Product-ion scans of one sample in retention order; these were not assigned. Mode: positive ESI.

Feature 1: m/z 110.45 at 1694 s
m/z | Abund
:-: | :-:
55.9328 | 17
57.9337 | 100
58.0641 | 24
59.0719 | 12
59.9285 | 33
62.9278 | 24
71.9285 | 40
72.9357 | 31
77.0383 | 9
91.0523 | 8

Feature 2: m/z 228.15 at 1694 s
m/z | Abund
:-: | :-:
55.0532 | 55
91.0523 | 61
105.0693 | 90
119.0837 | 100
131.0839 | 63
143.0835 | 62
145.0974 | 75
145.1007 | 56
157.0990 | 55
159.1131 | 56

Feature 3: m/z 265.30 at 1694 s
m/z | Abund
:-: | :-:
69.0701 | 53
95.0840 | 57
105.0678 | 100
107.0849 | 67
119.0837 | 82
131.0823 | 58
133.0992 | 55
143.0852 | 54
145.1007 | 72
157.0972 | 59

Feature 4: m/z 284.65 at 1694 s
m/z | Abund
:-: | :-:
60.0786 | 100
93.0701 | 60
95.0854 | 60
105.0678 | 77
107.0819 | 90
119.0822 | 73
119.0853 | 65
133.1008 | 62
135.1152 | 72
145.0974 | 64

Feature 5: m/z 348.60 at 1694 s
m/z | Abund
:-: | :-:
81.0685 | 82
95.0826 | 71
107.0849 | 78
109.0991 | 73
119.0791 | 69
119.0837 | 100
121.0976 | 72
133.1008 | 77
145.0990 | 85
159.1131 | 90

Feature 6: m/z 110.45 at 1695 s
m/z | Abund
:-: | :-:
55.9338 | 18
57.9337 | 100
58.0641 | 25
59.0719 | 10
59.9285 | 32
62.9277 | 27
71.9284 | 37
72.9357 | 35
77.0371 | 11
91.0536 | 11

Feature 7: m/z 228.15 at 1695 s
m/z | Abund
:-: | :-:
91.0523 | 62
105.0663 | 100
119.0837 | 96
129.0681 | 64
131.0807 | 75
131.0839 | 71
133.0992 | 63
143.0835 | 66
155.0818 | 64
157.0972 | 67

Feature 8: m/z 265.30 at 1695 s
m/z | Abund
:-: | :-:
93.0674 | 80
95.0853 | 77
105.0663 | 100
107.0834 | 79
119.0821 | 78
133.1008 | 68
143.0852 | 66
145.0973 | 93
157.0989 | 73
171.1147 | 68

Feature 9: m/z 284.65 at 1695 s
m/z | Abund
:-: | :-:
60.0786 | 100
93.0674 | 68
93.0701 | 69
107.0834 | 91
119.0821 | 86
121.1006 | 74
131.0839 | 68
135.1151 | 78
145.0990 | 69
191.1386 | 67

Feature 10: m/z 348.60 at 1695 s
m/z | Abund
:-: | :-:
105.0678 | 69
107.0848 | 70
109.1005 | 82
119.0821 | 70
121.0991 | 100
143.0818 | 67
147.1150 | 70
157.0989 | 69
159.1131 | 69
335.2166 | 68

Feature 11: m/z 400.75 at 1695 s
m/z | Abund
:-: | :-:
105.0678 | 72
107.0819 | 81
109.0990 | 69
121.0991 | 88
145.0990 | 69
147.1150 | 75
187.1439 | 68
199.1436 | 69
385.2263 | 100
385.2373 | 68

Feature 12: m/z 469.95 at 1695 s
m/z | Abund
:-: | :-:
107.0834 | 50
133.0992 | 45
236.1484 | 100
437.2749 | 49
439.2793 | 45
441.2471 | 49
445.2402 | 54
451.2830 | 56
454.3421 | 59
454.3540 | 74

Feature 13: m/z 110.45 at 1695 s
m/z | Abund
:-: | :-:
55.9338 | 17
57.9337 | 100
58.0641 | 22
59.0719 | 8
59.9285 | 30
62.9277 | 26
71.9272 | 34
72.9357 | 32
77.0371 | 10
91.0523 | 10

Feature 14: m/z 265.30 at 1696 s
m/z | Abund
:-: | :-:
93.0687 | 100
105.0663 | 77
105.0692 | 84
107.0834 | 92
119.0852 | 91
121.0975 | 84
143.0818 | 87
145.0990 | 96
157.1007 | 91
171.1147 | 84

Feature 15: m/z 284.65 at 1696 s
m/z | Abund
:-: | :-:
60.0796 | 100
67.0514 | 55
93.0674 | 67
105.0678 | 60
107.0834 | 90
119.0837 | 72
121.0991 | 65
133.0992 | 54
165.0431 | 78
165.0467 | 90

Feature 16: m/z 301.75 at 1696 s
m/z | Abund
:-: | :-:
105.0678 | 66
107.0848 | 78
119.0852 | 78
131.0839 | 66
145.1007 | 69
157.0989 | 91
297.1834 | 80
298.3390 | 81
298.3463 | 85
299.1956 | 100

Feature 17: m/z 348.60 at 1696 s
m/z | Abund
:-: | :-:
69.0677 | 69
105.0692 | 73
107.0819 | 88
109.0961 | 79
119.0821 | 91
119.0852 | 83
121.1006 | 73
145.0990 | 100
159.1148 | 69
335.2217 | 82

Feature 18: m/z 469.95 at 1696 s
m/z | Abund
:-: | :-:
236.1441 | 100
236.1484 | 85
236.1527 | 66
439.2793 | 74
453.2893 | 42
454.3451 | 54
454.3510 | 51
457.2524 | 42
457.2674 | 45
467.3037 | 45

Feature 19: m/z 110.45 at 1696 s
m/z | Abund
:-: | :-:
55.9338 | 16
57.9337 | 100
58.0641 | 23
59.0708 | 8
59.9285 | 34
62.9278 | 24
71.9285 | 34
72.9357 | 34
77.0371 | 11
98.9599 | 8

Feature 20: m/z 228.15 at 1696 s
m/z | Abund
:-: | :-:
55.0532 | 58
91.0523 | 62
93.0687 | 62
95.0840 | 66
105.0678 | 100
117.0670 | 59
119.0837 | 92
131.0824 | 63
143.0819 | 59
145.0974 | 72

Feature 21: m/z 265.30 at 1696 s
m/z | Abund
:-: | :-:
55.0532 | 80
81.0686 | 70
93.0674 | 80
93.0701 | 92
105.0693 | 100
107.0834 | 83
119.0837 | 83
133.0976 | 86
145.0991 | 84
171.1129 | 74

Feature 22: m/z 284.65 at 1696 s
m/z | Abund
:-: | :-:
81.0686 | 64
93.0660 | 72
93.0687 | 75
95.0840 | 64
105.0664 | 59
107.0834 | 88
121.0991 | 67
135.1152 | 71
165.0450 | 100
165.0486 | 76

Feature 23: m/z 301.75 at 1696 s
m/z | Abund
:-: | :-:
119.0837 | 100
131.0824 | 78
143.0852 | 77
159.1131 | 76
171.1129 | 75
183.1136 | 69
293.2109 | 80
298.3391 | 83
298.3440 | 95
299.1957 | 69

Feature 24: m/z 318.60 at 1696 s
m/z | Abund
:-: | :-:
95.0826 | 62
109.1020 | 67
119.0837 | 67
133.0976 | 57
143.0802 | 58
145.1024 | 61
183.1116 | 59
312.3633 | 100
313.1776 | 63
315.1883 | 61

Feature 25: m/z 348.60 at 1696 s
m/z | Abund
:-: | :-:
81.0686 | 70
95.0854 | 69
107.0834 | 72
109.1006 | 72
119.0822 | 100
133.0992 | 98
145.0991 | 99
171.1129 | 85
335.2142 | 83
335.2219 | 76

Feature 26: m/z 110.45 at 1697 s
m/z | Abund
:-: | :-:
55.9328 | 15
57.9337 | 100
58.0641 | 21
59.0719 | 11
59.9296 | 36
62.9278 | 24
71.9285 | 38
72.9357 | 36
77.0383 | 9
91.0523 | 8

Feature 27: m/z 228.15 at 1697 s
m/z | Abund
:-: | :-:
55.0532 | 54
81.0686 | 57
91.0523 | 60
105.0664 | 100
107.0834 | 56
119.0837 | 86
131.0840 | 59
133.0976 | 56
143.0819 | 67
145.0991 | 66

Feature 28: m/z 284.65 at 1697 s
m/z | Abund
:-: | :-:
79.0512 | 69
79.0537 | 60
93.0687 | 100
105.0678 | 62
107.0820 | 72
107.0878 | 75
121.0991 | 80
121.1038 | 58
135.1152 | 72
165.0468 | 96

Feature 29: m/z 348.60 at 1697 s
m/z | Abund
:-: | :-:
105.0649 | 78
107.0820 | 97
119.0837 | 87
133.0960 | 85
133.0992 | 84
145.0974 | 100
159.1114 | 81
159.1167 | 82
165.0468 | 90
329.1806 | 87

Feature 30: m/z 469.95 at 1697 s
m/z | Abund
:-: | :-:
119.0837 | 41
236.1463 | 100
236.1506 | 80
435.2079 | 38
437.2399 | 38
437.2692 | 47
451.2772 | 39
454.3453 | 44
455.2135 | 41
455.3423 | 38

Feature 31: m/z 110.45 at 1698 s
m/z | Abund
:-: | :-:
55.9338 | 16
57.9337 | 100
58.0641 | 26
59.0719 | 8
59.9296 | 34
62.9277 | 28
71.9284 | 37
72.9357 | 32
77.0371 | 11
98.9599 | 8

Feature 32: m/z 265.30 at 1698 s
m/z | Abund
:-: | :-:
81.0685 | 73
93.0687 | 91
105.0678 | 72
107.0834 | 100
119.0822 | 70
121.1006 | 74
131.0823 | 67
135.1151 | 69
145.0990 | 71
157.0989 | 66

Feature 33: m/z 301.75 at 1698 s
m/z | Abund
:-: | :-:
107.0848 | 100
119.0822 | 88
131.0807 | 72
133.0975 | 75
143.0818 | 79
143.0852 | 79
145.0973 | 86
159.1131 | 76
253.1998 | 90
298.3390 | 80

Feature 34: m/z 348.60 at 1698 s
m/z | Abund
:-: | :-:
95.0840 | 69
107.0819 | 72
119.0822 | 79
119.0868 | 75
121.0991 | 74
133.0975 | 72
145.0956 | 68
145.1007 | 99
159.1149 | 100
165.0449 | 73

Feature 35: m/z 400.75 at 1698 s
m/z | Abund
:-: | :-:
107.0819 | 72
109.0990 | 96
119.0822 | 73
121.1006 | 88
133.0975 | 80
145.0990 | 100
159.1113 | 78
159.1149 | 74
283.2554 | 99
381.2467 | 77

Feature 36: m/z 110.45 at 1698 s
m/z | Abund
:-: | :-:
55.9327 | 17
57.9337 | 100
58.0641 | 28
59.0719 | 9
59.9296 | 32
62.9266 | 23
71.9284 | 37
72.9357 | 29
77.0371 | 9
91.0523 | 8

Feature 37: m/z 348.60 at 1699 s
m/z | Abund
:-: | :-:
95.0840 | 74
107.0834 | 68
109.0990 | 96
119.0837 | 81
121.0975 | 100
145.1007 | 82
147.1133 | 76
157.0972 | 76
165.0449 | 82
165.0485 | 70

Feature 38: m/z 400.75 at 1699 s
m/z | Abund
:-: | :-:
107.0834 | 100
109.0990 | 84
109.1020 | 73
119.0822 | 79
121.1006 | 81
133.0975 | 76
159.1113 | 87
194.0806 | 73
264.1183 | 86
283.2625 | 70

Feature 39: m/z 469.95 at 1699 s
m/z | Abund
:-: | :-:
236.1441 | 100
236.1484 | 100
283.2649 | 70
439.2823 | 65
441.2648 | 74
443.2458 | 66
443.2813 | 69
451.2770 | 65
454.3451 | 73
463.2822 | 67

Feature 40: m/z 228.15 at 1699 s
m/z | Abund
:-: | :-:
91.0523 | 82
105.0664 | 100
105.0693 | 96
119.0822 | 98
131.0824 | 67
133.0976 | 61
143.0802 | 62
143.0836 | 69
145.1008 | 60
155.0837 | 59

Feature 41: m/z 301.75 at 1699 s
m/z | Abund
:-: | :-:
105.0678 | 73
107.0834 | 63
119.0822 | 56
131.0840 | 100
133.0992 | 80
145.0974 | 93
159.1149 | 60
298.3464 | 67
298.3512 | 62
299.1957 | 61

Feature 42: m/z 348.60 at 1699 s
m/z | Abund
:-: | :-:
105.0664 | 80
105.0693 | 85
107.0834 | 84
119.0807 | 88
119.0837 | 94
121.0991 | 80
133.0992 | 86
145.0974 | 100
157.0972 | 81
165.0450 | 82

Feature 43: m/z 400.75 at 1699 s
m/z | Abund
:-: | :-:
95.0840 | 52
107.0820 | 52
109.0976 | 66
119.0837 | 70
121.0976 | 54
133.0992 | 63
157.0990 | 53
171.1074 | 53
194.0807 | 60
264.1184 | 100

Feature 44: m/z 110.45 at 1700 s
m/z | Abund
:-: | :-:
55.9328 | 16
57.9337 | 100
58.0641 | 24
59.0708 | 10
59.9285 | 32
62.9278 | 24
71.9285 | 34
72.9357 | 33
77.0371 | 11
91.0523 | 8

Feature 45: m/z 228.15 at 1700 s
m/z | Abund
:-: | :-:
91.0523 | 71
93.0687 | 61
105.0664 | 100
119.0822 | 97
131.0824 | 70
143.0819 | 67
145.0974 | 62
145.1008 | 59
155.0819 | 79
157.0990 | 62

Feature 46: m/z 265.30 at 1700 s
m/z | Abund
:-: | :-:
81.0686 | 85
93.0701 | 79
105.0678 | 82
107.0834 | 100
119.0837 | 79
121.0976 | 77
121.1007 | 69
135.1152 | 88
145.0991 | 74
171.1129 | 66

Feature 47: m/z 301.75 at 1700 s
m/z | Abund
:-: | :-:
81.0686 | 77
105.0693 | 81
119.0837 | 71
145.0991 | 100
157.0972 | 66
159.1149 | 67
297.1812 | 88
297.1860 | 72
298.3391 | 72
298.3464 | 92

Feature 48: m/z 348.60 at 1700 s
m/z | Abund
:-: | :-:
107.0834 | 76
109.0991 | 72
119.0822 | 100
119.0853 | 86
121.0991 | 94
133.0960 | 89
133.1008 | 81
306.1222 | 73
306.1295 | 96
343.2245 | 73

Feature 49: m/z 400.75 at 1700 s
m/z | Abund
:-: | :-:
107.0820 | 47
109.0991 | 54
119.0837 | 58
133.0992 | 52
145.0991 | 59
147.1133 | 52
159.1149 | 55
194.0787 | 100
264.1184 | 89
264.1230 | 100

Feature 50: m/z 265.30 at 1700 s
m/z | Abund
:-: | :-:
79.0524 | 72
93.0674 | 84
95.0854 | 74
105.0678 | 75
107.0819 | 96
107.0848 | 100
119.0837 | 71
121.0976 | 66
131.0839 | 69
135.1152 | 78

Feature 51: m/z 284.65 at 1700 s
m/z | Abund
:-: | :-:
79.0524 | 71
93.0660 | 87
93.0687 | 100
107.0834 | 85
107.0863 | 76
121.0960 | 69
121.0991 | 95
135.1135 | 83
135.1168 | 96
277.2133 | 84

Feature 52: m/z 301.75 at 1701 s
m/z | Abund
:-: | :-:
105.0678 | 71
107.0848 | 74
119.0807 | 69
131.0855 | 88
133.0992 | 70
157.0990 | 65
297.1835 | 73
298.3512 | 90
299.1957 | 77
299.2005 | 100

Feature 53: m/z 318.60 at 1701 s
m/z | Abund
:-: | :-:
105.0664 | 51
109.0991 | 49
119.0837 | 55
157.0990 | 48
159.0795 | 50
183.1135 | 48
312.3582 | 70
312.3632 | 67
314.3364 | 87
314.3414 | 100

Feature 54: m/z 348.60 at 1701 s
m/z | Abund
:-: | :-:
105.0678 | 55
107.0848 | 68
119.0837 | 80
145.0974 | 64
157.0972 | 56
159.1149 | 100
306.1221 | 82
306.1295 | 97
308.1421 | 57
324.3259 | 60

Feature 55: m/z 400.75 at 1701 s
m/z | Abund
:-: | :-:
107.0819 | 49
107.0848 | 42
109.1005 | 51
121.0929 | 42
121.0991 | 58
194.0807 | 74
211.1467 | 43
264.1184 | 100
264.1252 | 80
283.2602 | 62

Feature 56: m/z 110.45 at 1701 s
m/z | Abund
:-: | :-:
55.9338 | 15
57.9337 | 100
58.0641 | 27
59.0719 | 12
59.9296 | 34
62.9278 | 29
71.9285 | 36
72.9357 | 38
77.0371 | 10
98.9599 | 8

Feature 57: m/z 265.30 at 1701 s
m/z | Abund
:-: | :-:
55.0532 | 73
93.0674 | 79
105.0692 | 70
107.0834 | 100
119.0837 | 97
119.0868 | 70
121.0991 | 72
143.0835 | 82
157.0954 | 68
171.1165 | 77

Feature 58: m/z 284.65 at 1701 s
m/z | Abund
:-: | :-:
60.0786 | 62
60.0807 | 69
79.0537 | 63
93.0687 | 100
105.0664 | 83
107.0834 | 90
119.0837 | 66
121.0991 | 66
135.1152 | 70
277.2110 | 64

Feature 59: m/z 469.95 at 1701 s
m/z | Abund
:-: | :-:
121.0991 | 57
292.0773 | 98
306.1246 | 50
352.0929 | 57
366.1420 | 84
366.1501 | 100
394.0999 | 50
443.2548 | 74
451.2682 | 50
466.1302 | 56

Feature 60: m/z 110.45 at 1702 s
m/z | Abund
:-: | :-:
55.9327 | 15
57.9336 | 100
58.0641 | 23
59.0719 | 9
59.9295 | 32
62.9277 | 26
71.9284 | 31
72.9356 | 27
77.0370 | 8
98.9598 | 7

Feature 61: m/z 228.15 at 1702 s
m/z | Abund
:-: | :-:
91.0522 | 61
105.0663 | 91
117.0684 | 48
119.0821 | 100
129.0664 | 53
131.0838 | 68
143.0834 | 63
145.0989 | 51
155.0818 | 63
157.0971 | 51

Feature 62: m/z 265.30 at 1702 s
m/z | Abund
:-: | :-:
93.0673 | 92
105.0677 | 90
105.0706 | 88
107.0818 | 100
119.0805 | 83
119.0851 | 92
121.1005 | 91
135.1134 | 91
169.1004 | 92
171.1145 | 85

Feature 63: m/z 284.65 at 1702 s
m/z | Abund
:-: | :-:
60.0807 | 62
81.0685 | 61
93.0686 | 86
95.0825 | 58
105.0677 | 92
107.0818 | 86
107.0848 | 100
119.0836 | 65
121.0990 | 77
135.1150 | 62

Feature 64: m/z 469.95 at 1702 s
m/z | Abund
:-: | :-:
236.1525 | 60
292.0746 | 94
292.0794 | 100
366.1444 | 77
366.1497 | 79
437.2306 | 59
441.2851 | 57
445.1510 | 61
466.1267 | 76
466.1358 | 63

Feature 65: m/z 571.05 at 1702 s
m/z | Abund
:-: | :-:
513.2825 | 49
513.3079 | 59
525.2662 | 51
527.2695 | 42
529.3088 | 47
539.2548 | 43
541.2714 | 42
561.2955 | 100
562.3070 | 46
562.3303 | 60

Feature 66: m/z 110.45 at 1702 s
m/z | Abund
:-: | :-:
55.9338 | 13
57.9336 | 100
58.0641 | 21
59.0719 | 9
59.9295 | 34
62.9277 | 24
71.9284 | 34
72.9368 | 25
77.0370 | 9
91.0535 | 8

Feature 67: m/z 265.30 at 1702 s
m/z | Abund
:-: | :-:
105.0677 | 61
119.0821 | 100
129.0680 | 53
131.0838 | 74
143.0834 | 54
145.0972 | 62
157.0953 | 53
167.0293 | 64
167.0329 | 63
171.1145 | 56

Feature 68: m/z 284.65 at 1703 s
m/z | Abund
:-: | :-:
81.0685 | 75
93.0686 | 84
95.0825 | 90
105.0663 | 77
105.0692 | 88
107.0818 | 91
107.0848 | 98
119.0821 | 100
121.0990 | 99
133.0991 | 77

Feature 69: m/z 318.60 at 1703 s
m/z | Abund
:-: | :-:
95.0839 | 38
109.0990 | 37
131.0822 | 42
173.0963 | 39
197.1297 | 41
215.1433 | 43
312.3555 | 38
312.3629 | 53
314.3361 | 76
314.3411 | 100

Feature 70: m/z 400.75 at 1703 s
m/z | Abund
:-: | :-:
81.0659 | 48
121.0990 | 64
145.1023 | 51
173.1295 | 46
194.0727 | 55
194.0766 | 91
194.0864 | 44
264.1204 | 100
264.1273 | 84
377.2576 | 46

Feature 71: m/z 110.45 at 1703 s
m/z | Abund
:-: | :-:
55.9327 | 18
57.9337 | 100
58.0641 | 21
59.0719 | 8
59.9285 | 31
62.9277 | 25
71.9284 | 35
72.9357 | 32
77.0358 | 10
91.0523 | 10

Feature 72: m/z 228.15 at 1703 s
m/z | Abund
:-: | :-:
55.0532 | 59
91.0523 | 70
93.0674 | 63
105.0692 | 100
119.0822 | 96
129.0665 | 58
131.0839 | 60
133.0992 | 55
143.0835 | 65
145.0990 | 67

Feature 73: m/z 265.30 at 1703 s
m/z | Abund
:-: | :-:
95.0840 | 64
105.0649 | 70
105.0692 | 100
107.0848 | 63
109.0990 | 62
119.0806 | 80
133.0959 | 64
145.0973 | 76
159.1166 | 62
167.0294 | 95

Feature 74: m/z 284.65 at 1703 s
m/z | Abund
:-: | :-:
55.0522 | 81
60.0796 | 100
81.0673 | 71
93.0674 | 72
105.0678 | 73
107.0848 | 77
119.0837 | 86
131.0823 | 76
133.0992 | 66
143.0818 | 66

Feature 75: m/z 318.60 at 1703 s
m/z | Abund
:-: | :-:
105.0663 | 57
107.0834 | 64
109.0990 | 70
133.0992 | 50
145.0956 | 78
147.1150 | 49
171.1128 | 75
312.3631 | 73
314.3363 | 100
314.3413 | 90

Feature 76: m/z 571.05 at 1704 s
m/z | Abund
:-: | :-:
511.3000 | 33
513.3019 | 100
514.3074 | 43
515.2567 | 29
525.2859 | 34
533.2700 | 28
539.2519 | 28
541.2979 | 29
561.2892 | 65
562.3207 | 56

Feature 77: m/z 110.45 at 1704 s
m/z | Abund
:-: | :-:
55.9327 | 15
57.9337 | 100
58.0641 | 19
59.0719 | 10
59.9296 | 27
62.9277 | 26
71.9284 | 33
72.9357 | 32
77.0371 | 9
98.9599 | 8

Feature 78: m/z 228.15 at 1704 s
m/z | Abund
:-: | :-:
55.0532 | 58
91.0536 | 72
105.0663 | 100
119.0837 | 85
129.0665 | 57
143.0835 | 69
145.0973 | 58
145.1007 | 58
155.0818 | 62
157.1007 | 62

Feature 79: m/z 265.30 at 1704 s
m/z | Abund
:-: | :-:
105.0678 | 68
107.0848 | 54
119.0822 | 74
121.0991 | 56
131.0839 | 58
133.0992 | 53
143.0835 | 58
145.0990 | 86
157.0989 | 72
167.0312 | 100

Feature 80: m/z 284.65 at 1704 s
m/z | Abund
:-: | :-:
60.0786 | 100
60.0807 | 74
95.0826 | 68
95.0853 | 69
105.0678 | 81
107.0819 | 74
119.0852 | 85
129.0681 | 68
229.0763 | 88
229.0805 | 66

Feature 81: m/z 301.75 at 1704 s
m/z | Abund
:-: | :-:
119.0822 | 84
133.1008 | 83
143.0835 | 68
157.0989 | 65
159.1149 | 64
197.1319 | 61
209.1299 | 66
297.1834 | 100
298.3414 | 98
298.3463 | 88

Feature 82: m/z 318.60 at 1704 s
m/z | Abund
:-: | :-:
105.0692 | 45
109.0990 | 73
119.0868 | 45
131.0823 | 43
143.0835 | 53
169.0987 | 43
312.3631 | 100
314.3388 | 69
314.3463 | 50
314.3512 | 49

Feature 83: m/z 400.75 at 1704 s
m/z | Abund
:-: | :-:
105.0692 | 59
109.1005 | 52
119.0837 | 52
133.0975 | 63
145.0990 | 52
151.0713 | 51
151.0747 | 50
194.0787 | 75
264.1115 | 52
264.1229 | 100

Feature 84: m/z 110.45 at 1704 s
m/z | Abund
:-: | :-:
55.9337 | 16
57.9336 | 100
58.0641 | 22
59.0729 | 8
59.9295 | 30
62.9277 | 26
71.9284 | 32
72.9356 | 29
77.0370 | 10
81.9353 | 7

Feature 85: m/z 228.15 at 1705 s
m/z | Abund
:-: | :-:
55.0532 | 57
91.0522 | 69
93.0673 | 57
93.0700 | 57
105.0677 | 86
107.0833 | 56
119.0836 | 100
131.0822 | 56
133.0990 | 56
145.0989 | 56

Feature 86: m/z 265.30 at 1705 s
m/z | Abund
:-: | :-:
105.0677 | 82
119.0836 | 79
131.0822 | 70
133.1007 | 67
145.0972 | 71
145.1006 | 86
147.1148 | 67
157.0970 | 66
167.0310 | 96
167.0347 | 100

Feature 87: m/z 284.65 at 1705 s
m/z | Abund
:-: | :-:
60.0796 | 98
105.0677 | 95
107.0833 | 58
109.0989 | 55
119.0820 | 59
121.0974 | 59
133.0990 | 77
145.0989 | 64
157.0970 | 59
229.0739 | 100

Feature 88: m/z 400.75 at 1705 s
m/z | Abund
:-: | :-:
105.0677 | 73
107.0847 | 83
109.0989 | 92
119.0836 | 77
121.1005 | 71
123.1110 | 70
133.0990 | 82
159.1165 | 100
194.0785 | 71
264.1204 | 71

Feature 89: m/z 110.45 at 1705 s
m/z | Abund
:-: | :-:
55.9337 | 13
57.9336 | 100
58.0641 | 21
59.0718 | 9
59.9284 | 29
62.9277 | 29
71.9284 | 32
72.9356 | 29
77.0358 | 8
98.9598 | 9

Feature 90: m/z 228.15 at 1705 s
m/z | Abund
:-: | :-:
55.0521 | 57
55.0542 | 58
81.0672 | 62
91.0522 | 70
93.0673 | 51
105.0677 | 98
107.0833 | 58
119.0820 | 100
129.0679 | 52
131.0838 | 59

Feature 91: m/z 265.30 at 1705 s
m/z | Abund
:-: | :-:
81.0672 | 74
105.0662 | 94
119.0805 | 69
119.0836 | 91
121.0990 | 63
143.0817 | 79
145.0972 | 63
157.0970 | 68
167.0292 | 83
167.0329 | 100

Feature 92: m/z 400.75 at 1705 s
m/z | Abund
:-: | :-:
95.0839 | 79
107.0818 | 79
109.0975 | 83
119.0820 | 81
121.0959 | 71
121.0990 | 100
133.0990 | 84
157.1005 | 79
264.1227 | 72
395.2122 | 72

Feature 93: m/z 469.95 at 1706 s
m/z | Abund
:-: | :-:
109.0989 | 55
236.1460 | 100
437.2951 | 78
449.3045 | 61
451.2617 | 72
453.3338 | 58
460.3493 | 63
460.3583 | 59
461.2715 | 72
463.2274 | 59

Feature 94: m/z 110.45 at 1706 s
m/z | Abund
:-: | :-:
55.9327 | 14
57.9337 | 100
58.0641 | 24
59.0730 | 8
59.9296 | 31
62.9277 | 22
71.9284 | 32
72.9357 | 27
77.0358 | 8
91.0523 | 7

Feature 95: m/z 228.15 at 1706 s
m/z | Abund
:-: | :-:
55.0532 | 78
91.0523 | 81
105.0663 | 100
107.0834 | 61
119.0821 | 95
129.0681 | 57
131.0839 | 74
143.0835 | 62
145.0973 | 71
157.0989 | 77

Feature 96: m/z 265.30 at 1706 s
m/z | Abund
:-: | :-:
95.0840 | 77
105.0678 | 84
107.0834 | 91
109.0990 | 95
119.0821 | 100
119.0852 | 93
145.0973 | 82
157.0972 | 99
159.1131 | 80
167.0312 | 90

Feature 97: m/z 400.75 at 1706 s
m/z | Abund
:-: | :-:
81.0672 | 73
93.0674 | 67
95.0853 | 89
109.1005 | 80
119.0821 | 100
121.0975 | 72
135.1135 | 75
145.0990 | 70
159.1131 | 73
173.1333 | 67

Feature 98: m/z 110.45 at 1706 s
m/z | Abund
:-: | :-:
55.9338 | 13
57.9337 | 100
58.0641 | 22
59.0719 | 10
59.9296 | 32
62.9277 | 22
71.9284 | 35
72.9357 | 28
77.0371 | 10
98.9585 | 7

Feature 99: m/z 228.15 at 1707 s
m/z | Abund
:-: | :-:
91.0523 | 91
93.0687 | 74
105.0663 | 100
107.0834 | 60
119.0821 | 94
131.0839 | 77
133.0975 | 60
145.0990 | 80
155.0836 | 60
159.1148 | 59

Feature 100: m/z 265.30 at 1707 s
m/z | Abund
:-: | :-:
81.0685 | 82
105.0678 | 100
119.0806 | 97
119.0837 | 80
131.0823 | 86
143.0835 | 91
145.0990 | 96
157.0989 | 92
159.1148 | 97
171.1128 | 96

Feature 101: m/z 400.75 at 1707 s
m/z | Abund
:-: | :-:
95.0840 | 79
107.0834 | 79
109.1005 | 67
119.0806 | 67
119.0852 | 95
121.1006 | 70
133.0992 | 74
145.1007 | 65
159.1131 | 100
375.2291 | 77

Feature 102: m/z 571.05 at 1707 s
m/z | Abund
:-: | :-:
513.2795 | 40
513.2923 | 93
513.3050 | 100
513.3273 | 39
515.2789 | 34
525.3084 | 47
529.2542 | 36
547.3245 | 46
562.3173 | 36
563.3165 | 48

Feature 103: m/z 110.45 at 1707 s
m/z | Abund
:-: | :-:
55.9328 | 16
57.9337 | 100
58.0642 | 22
59.0719 | 8
59.9285 | 32
62.9278 | 27
71.9285 | 36
72.9357 | 28
77.0383 | 10
98.9599 | 8

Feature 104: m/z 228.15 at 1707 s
m/z | Abund
:-: | :-:
55.0532 | 63
91.0523 | 71
105.0678 | 100
107.0834 | 61
119.0822 | 89
119.0853 | 86
131.0840 | 79
133.0992 | 61
143.0819 | 63
145.0974 | 66

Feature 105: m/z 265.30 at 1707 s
m/z | Abund
:-: | :-:
95.0840 | 60
105.0678 | 100
107.0820 | 75
119.0807 | 73
119.0837 | 80
133.0992 | 62
143.0836 | 74
145.1024 | 61
159.1131 | 65
171.1129 | 69

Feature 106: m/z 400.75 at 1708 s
m/z | Abund
:-: | :-:
93.0660 | 67
107.0834 | 99
109.0991 | 76
119.0837 | 84
121.0991 | 82
133.0992 | 71
145.0991 | 76
159.1131 | 77
159.1167 | 100
187.1459 | 66

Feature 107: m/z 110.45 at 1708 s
m/z | Abund
:-: | :-:
55.9328 | 13
57.9337 | 100
58.0642 | 25
59.9285 | 32
62.9278 | 28
71.9285 | 36
72.9357 | 27
77.0371 | 11
89.9385 | 10
98.9599 | 7

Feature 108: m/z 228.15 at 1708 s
m/z | Abund
:-: | :-:
55.0532 | 62
81.0686 | 65
91.0523 | 90
93.0660 | 58
105.0678 | 100
119.0822 | 84
131.0840 | 64
143.0836 | 60
145.0974 | 62
157.0972 | 61

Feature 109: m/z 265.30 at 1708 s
m/z | Abund
:-: | :-:
55.0522 | 73
95.0840 | 71
105.0664 | 94
119.0822 | 100
131.0840 | 76
143.0819 | 81
145.0991 | 83
145.1024 | 73
157.0972 | 74
159.1149 | 83

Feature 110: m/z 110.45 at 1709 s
m/z | Abund
:-: | :-:
55.9338 | 13
57.9337 | 100
58.0641 | 21
59.0719 | 9
59.9296 | 30
62.9277 | 25
71.9284 | 29
72.9357 | 33
77.0370 | 10
98.9613 | 8

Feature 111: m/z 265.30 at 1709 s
m/z | Abund
:-: | :-:
95.0840 | 77
105.0663 | 78
105.0692 | 67
107.0834 | 77
119.0821 | 93
131.0839 | 86
145.0973 | 95
155.0836 | 75
157.0989 | 100
159.1113 | 77

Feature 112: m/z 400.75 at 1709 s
m/z | Abund
:-: | :-:
95.0826 | 73
107.0834 | 77
107.0863 | 63
109.0976 | 66
119.0821 | 100
119.0852 | 81
121.0975 | 83
133.0992 | 72
145.0990 | 69
391.2205 | 72

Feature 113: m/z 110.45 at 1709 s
m/z | Abund
:-: | :-:
55.9327 | 15
57.9337 | 100
58.0641 | 19
59.0719 | 9
59.9285 | 34
62.9277 | 26
71.9284 | 29
72.9357 | 30
77.0370 | 9
91.0522 | 8

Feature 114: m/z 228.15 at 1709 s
m/z | Abund
:-: | :-:
91.0522 | 76
95.0840 | 61
105.0678 | 100
107.0834 | 59
119.0821 | 90
131.0823 | 71
131.0855 | 62
133.0992 | 62
143.0818 | 65
145.0990 | 70

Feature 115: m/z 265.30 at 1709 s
m/z | Abund
:-: | :-:
105.0692 | 100
119.0806 | 54
119.0837 | 78
131.0855 | 52
133.0975 | 54
143.0852 | 71
145.0990 | 75
157.0989 | 62
157.1024 | 52
171.1128 | 53

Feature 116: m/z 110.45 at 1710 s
m/z | Abund
:-: | :-:
55.9338 | 15
57.9336 | 100
58.0641 | 25
59.0719 | 10
59.9284 | 30
62.9277 | 27
71.9284 | 37
72.9356 | 26
77.0370 | 10
98.9584 | 8

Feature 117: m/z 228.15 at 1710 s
m/z | Abund
:-: | :-:
55.0532 | 58
91.0522 | 61
93.0686 | 63
105.0677 | 100
119.0836 | 78
131.0838 | 54
133.0975 | 53
133.1007 | 64
145.0989 | 56
157.0988 | 62

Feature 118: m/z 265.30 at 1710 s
m/z | Abund
:-: | :-:
105.0677 | 97
107.0833 | 76
119.0821 | 87
131.0854 | 78
133.0975 | 97
143.0817 | 78
143.0851 | 100
145.0972 | 79
157.0988 | 94
256.2964 | 89

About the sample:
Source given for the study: Water
This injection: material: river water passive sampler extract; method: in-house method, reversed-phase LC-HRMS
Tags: Network
